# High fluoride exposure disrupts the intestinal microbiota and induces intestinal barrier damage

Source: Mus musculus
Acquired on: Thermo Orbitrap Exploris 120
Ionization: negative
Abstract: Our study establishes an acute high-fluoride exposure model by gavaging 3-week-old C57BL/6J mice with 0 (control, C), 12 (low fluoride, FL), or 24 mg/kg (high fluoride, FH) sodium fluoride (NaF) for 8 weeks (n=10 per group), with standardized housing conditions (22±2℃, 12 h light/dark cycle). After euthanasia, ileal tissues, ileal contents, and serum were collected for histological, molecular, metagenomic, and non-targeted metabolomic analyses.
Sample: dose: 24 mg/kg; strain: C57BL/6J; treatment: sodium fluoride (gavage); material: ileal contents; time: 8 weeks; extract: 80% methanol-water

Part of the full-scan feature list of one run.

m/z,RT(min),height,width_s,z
145.0139,0.95,2.3e6,2,-
245.1137,0.95,1.9e6,2,1
203.0192,0.95,1.9e6,2,-
271.9899,0.95,1.8e6,2,-
427.1084,0.95,1.8e6,2,1
458.1149,0.95,1.4e6,1,-
833.2410,0.95,1.4e6,1,1
173.0087,0.95,1.4e6,2,-
135.0309,0.95,1.2e6,2,-
261.0722,0.95,1.2e6,2,-
180.0333,0.95,1.1e6,2,-
216.0509,0.95,1.1e6,2,-
158.0455,0.95,1.1e6,2,-
444.1361,0.95,1.0e6,2,-
147.0295,0.95,1.0e6,2,-
355.0871,0.95,9.8e5,1,-
322.1138,0.95,9.4e5,2,-
71.0137,0.95,9.1e5,3,-
231.0981,0.95,9.1e5,2,-
322.0455,0.95,8.9e5,1,-
917.2969,0.95,8.5e5,2,1
319.0537,0.95,8.5e5,1,-
723.2184,0.95,8.2e5,2,1
518.1369,0.95,8.0e5,1,-
635.2026,0.95,7.9e5,2,-
353.0715,0.95,7.4e5,1,-
216.0986,0.95,7.1e5,2,-
311.0977,0.95,7.0e5,2,-
603.1766,0.95,7.0e5,2,-
326.0737,0.95,6.8e5,1,-
209.0121,0.95,6.6e5,2,-
219.0506,0.95,6.5e5,2,-
589.1612,0.95,6.4e5,2,1
221.0121,0.95,6.3e5,1,-
111.0085,0.95,6.0e5,2,-
237.0544,0.95,5.8e5,1,-
357.1399,0.95,5.8e5,2,-
490.1418,0.95,5.8e5,1,-
187.1084,0.95,5.7e5,2,-
433.0837,0.95,5.6e5,1,-
253.0381,0.95,5.6e5,2,-
357.0853,0.95,5.5e5,1,-
384.0927,0.95,5.5e5,4,-
295.0595,0.95,5.4e5,1,-
356.1202,0.95,5.2e5,1,-
382.1348,0.95,5.1e5,2,-
473.1501,0.95,5.1e5,2,-
272.0882,0.95,5.1e5,2,-
197.9896,0.95,5.0e5,1,-
374.0767,0.95,4.9e5,1,-
827.2658,0.95,4.6e5,2,-
371.1192,0.95,4.6e5,2,-
220.0823,0.95,4.5e5,2,-
215.0669,0.95,4.5e5,1,-
236.0594,0.95,4.4e5,2,-
260.0771,0.95,4.4e5,2,-
299.0007,0.95,4.3e5,2,-
415.1208,0.95,4.2e5,1,-
252.0179,0.95,4.2e5,3,-
318.1301,0.95,4.1e5,2,-
244.1297,0.95,4.1e5,2,-
208.0446,0.95,4.0e5,1,-
232.0821,0.95,3.8e5,2,-
245.1250,0.95,3.8e5,1,-
292.0351,0.95,3.8e5,2,-
256.0934,0.95,3.7e5,3,-
318.0933,0.95,3.7e5,1,-
987.3028,0.95,3.6e5,2,-
204.0874,0.96,2.8e6,2,1
217.0825,0.96,2.4e6,2,-
289.0672,0.96,2.1e6,3,1
794.2554,0.96,2.1e6,2,1
186.0404,0.96,1.5e6,2,-
218.0665,0.96,1.5e6,2,-
231.0617,0.96,1.4e6,2,-
195.0335,0.96,1.2e6,2,-
403.1095,0.96,1.1e6,2,-
296.0629,0.96,1.1e6,1,-
186.0452,0.96,1.0e6,2,-
237.0612,0.96,9.6e5,2,-
190.0717,0.96,9.6e5,2,-
234.0073,0.96,8.0e5,3,-
411.0900,0.96,7.8e5,2,-
380.1188,0.96,7.7e5,1,-
177.0765,0.96,7.5e5,2,-
229.0825,0.96,7.5e5,2,-
430.1571,0.96,7.0e5,1,-
242.0777,0.96,6.8e5,3,-
265.0561,0.96,6.6e5,2,-
325.1133,0.96,6.3e5,2,-
241.0573,0.96,5.9e5,2,-
329.1096,0.96,5.7e5,2,-
221.0663,0.96,5.5e5,2,-
515.1244,0.96,5.3e5,2,-
236.0228,0.96,5.2e5,2,-
292.1032,0.96,5.0e5,2,-
176.0560,0.96,4.9e5,2,-
183.0155,0.96,4.7e5,2,-
389.1302,0.96,4.6e5,2,-
304.9342,0.96,4.5e5,2,-
